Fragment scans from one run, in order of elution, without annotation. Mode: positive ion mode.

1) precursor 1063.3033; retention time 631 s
- (223.063, 2)
- (281.051, 9)
- (297.082, 4)
- (299.060, 3)
- (341.017, 9)
- (355.069, 35)
- (371.101, 36)
- (429.088, 20)
- (445.119, 24)
- (503.105, 5)
- (519.140, 3)
- (923.306, 11)
- (1003.286, 7)
- (1063.300, 100)

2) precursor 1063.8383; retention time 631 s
- (267.000, 8)
- (281.051, 26)
- (297.082, 12)
- (341.018, 27)
- (355.069, 100)
- (356.071, 20)
- (371.101, 98)
- (372.102, 21)
- (429.087, 57)
- (430.088, 14)
- (445.119, 58)
- (446.118, 15)
- (503.106, 16)
- (519.134, 9)

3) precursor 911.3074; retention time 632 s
- (605.842, 1)
- (606.843, 18)
- (607.857, 19)
- (608.861, 18)
- (609.865, 14)
- (610.872, 11)
- (611.876, 7)
- (612.882, 4)
- (613.893, 2)
- (829.737, 1)
- (908.393, 1)
- (911.308, 100)

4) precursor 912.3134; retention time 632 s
- (606.846, 2)
- (607.852, 21)
- (608.858, 26)
- (609.865, 22)
- (610.873, 16)
- (611.878, 12)
- (612.885, 7)
- (613.894, 2)
- (912.314, 100)

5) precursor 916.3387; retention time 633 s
- (610.873, 7)
- (611.879, 63)
- (612.886, 60)
- (613.891, 25)
- (614.895, 3)
- (916.336, 100)

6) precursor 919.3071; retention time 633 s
- (612.885, 7)
- (613.892, 66)
- (614.895, 100)
- (615.898, 8)

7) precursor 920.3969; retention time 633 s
- (612.884, 3)
- (613.891, 31)
- (614.895, 87)
- (615.899, 100)
- (616.900, 5)

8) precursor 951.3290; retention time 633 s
- (59.059, 1)
- (59.064, 4)
- (787.163, 2)
- (951.321, 100)

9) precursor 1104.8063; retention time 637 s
- (341.018, 4)
- (355.069, 11)
- (356.071, 8)
- (357.069, 8)
- (358.069, 4)
- (371.102, 12)
- (372.103, 8)
- (373.100, 8)
- (429.087, 5)
- (431.087, 5)
- (445.121, 6)
- (446.119, 4)
- (447.119, 5)
- (1104.805, 100)

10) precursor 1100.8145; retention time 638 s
- (267.001, 3)
- (281.050, 7)
- (299.063, 2)
- (341.017, 7)
- (355.071, 30)
- (356.070, 7)
- (371.101, 28)
- (372.100, 6)
- (429.087, 16)
- (430.092, 5)
- (445.121, 17)
- (446.124, 5)
- (503.109, 5)
- (1100.813, 100)

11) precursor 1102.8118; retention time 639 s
- (281.052, 5)
- (341.016, 6)
- (355.069, 17)
- (356.070, 10)
- (357.066, 8)
- (371.101, 18)
- (372.103, 8)
- (373.100, 6)
- (429.088, 9)
- (430.086, 6)
- (431.085, 5)
- (445.121, 8)
- (446.124, 5)
- (1102.811, 100)

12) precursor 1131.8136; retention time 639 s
- (267.003, 5)
- (281.051, 6)
- (341.020, 7)
- (355.069, 19)
- (356.070, 7)
- (357.067, 5)
- (371.103, 17)
- (372.104, 6)
- (429.089, 10)
- (430.092, 6)
- (445.113, 7)
- (503.107, 6)
- (1114.263, 4)
- (1131.806, 100)

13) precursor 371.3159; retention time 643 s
- (59.064, 10)
- (116.969, 38)
- (117.983, 6)
- (118.986, 4)
- (129.059, 11)
- (130.966, 6)
- (134.977, 6)
- (192.901, 9)
- (195.036, 100)
- (268.952, 13)
- (288.945, 9)
- (310.991, 16)
- (311.008, 9)
- (329.005, 39)

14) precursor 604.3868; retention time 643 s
- (87.045, 4)
- (163.069, 4)
- (177.125, 5)
- (207.100, 27)
- (263.160, 30)
- (475.224, 16)
- (604.384, 100)

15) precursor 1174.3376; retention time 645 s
- (266.999, 3)
- (281.050, 10)
- (297.082, 3)
- (299.061, 2)
- (341.017, 11)
- (355.070, 38)
- (359.029, 2)
- (371.101, 39)
- (415.039, 2)
- (429.089, 23)
- (445.119, 25)
- (503.107, 7)
- (519.139, 4)
- (1174.330, 100)

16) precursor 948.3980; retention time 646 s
- (611.882, 9)
- (612.888, 10)
- (613.896, 4)
- (642.930, 2)
- (643.936, 22)
- (644.943, 19)
- (645.947, 7)
- (646.954, 1)
- (948.398, 100)

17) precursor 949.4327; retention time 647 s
- (611.877, 4)
- (612.886, 45)
- (613.892, 26)
- (643.939, 7)
- (644.943, 100)
- (645.952, 47)
- (646.951, 5)

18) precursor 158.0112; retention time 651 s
- (54.991, 18)
- (55.001, 4)
- (56.966, 12)
- (56.975, 4)
- (57.937, 9)
- (63.935, 5)
- (80.973, 8)
- (98.958, 16)
- (98.976, 100)
- (116.946, 8)

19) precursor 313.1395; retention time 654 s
- (59.064, 3)
- (62.984, 8)
- (65.044, 3)
- (91.054, 61)
- (105.028, 35)
- (144.988, 16)
- (149.023, 100)
- (155.084, 5)
- (187.028, 10)
- (205.084, 17)
- (226.989, 79)
- (239.078, 4)
- (269.039, 48)
- (296.201, 5)

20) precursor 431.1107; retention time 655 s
- (116.968, 19)
- (134.977, 4)
- (195.035, 76)
- (237.083, 100)
- (431.109, 15)

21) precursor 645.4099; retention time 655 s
- (59.064, 30)
- (450.979, 60)
- (455.012, 9)
- (480.876, 5)
- (503.191, 9)
- (503.208, 24)
- (585.181, 46)
- (626.981, 21)
- (627.013, 11)
- (645.401, 100)

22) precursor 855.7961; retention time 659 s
- (579.527, 11)
- (579.560, 1)
- (582.529, 1)
- (585.509, 1)
- (585.539, 12)
- (855.800, 100)

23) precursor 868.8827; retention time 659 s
- (579.534, 41)
- (580.536, 97)
- (581.539, 100)

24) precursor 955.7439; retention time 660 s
- (315.228, 4)
- (619.527, 10)
- (871.773, 5)
- (872.780, 10)
- (873.779, 100)
- (911.765, 17)

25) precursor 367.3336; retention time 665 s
- (147.118, 6)
- (149.132, 6)
- (161.131, 12)
- (173.077, 10)
- (175.147, 7)
- (220.972, 12)
- (239.001, 5)
- (257.226, 7)
- (263.017, 18)
- (284.969, 11)
- (306.946, 8)
- (309.009, 12)
- (324.992, 9)
- (367.336, 100)

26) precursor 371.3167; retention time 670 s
- (59.063, 31)
- (116.968, 48)
- (129.056, 8)
- (134.977, 12)
- (184.850, 8)
- (195.036, 100)
- (222.976, 7)
- (232.982, 9)
- (268.950, 18)
- (288.942, 11)
- (293.004, 8)
- (310.997, 20)
- (329.003, 23)
- (353.941, 9)

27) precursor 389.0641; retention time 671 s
- (116.968, 27)
- (134.977, 4)
- (195.036, 100)
- (371.054, 20)
- (389.064, 9)

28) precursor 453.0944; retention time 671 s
- (128.952, 4)
- (217.018, 37)
- (217.105, 4)
- (259.065, 100)
- (434.889, 4)
- (453.093, 38)

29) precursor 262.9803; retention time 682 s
- (82.999, 2)
- (101.010, 4)
- (101.952, 3)
- (104.993, 45)
- (116.969, 19)
- (120.982, 2)
- (142.974, 4)
- (143.054, 7)
- (180.976, 2)
- (195.035, 31)
- (203.080, 6)
- (204.943, 2)
- (220.968, 3)
- (262.982, 100)

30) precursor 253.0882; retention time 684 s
- (59.063, 33)
- (114.952, 4)
- (116.968, 55)
- (134.979, 5)
- (195.036, 100)
- (253.088, 15)

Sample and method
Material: lipid standards
Run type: standard
Method: positive ion mode
Project: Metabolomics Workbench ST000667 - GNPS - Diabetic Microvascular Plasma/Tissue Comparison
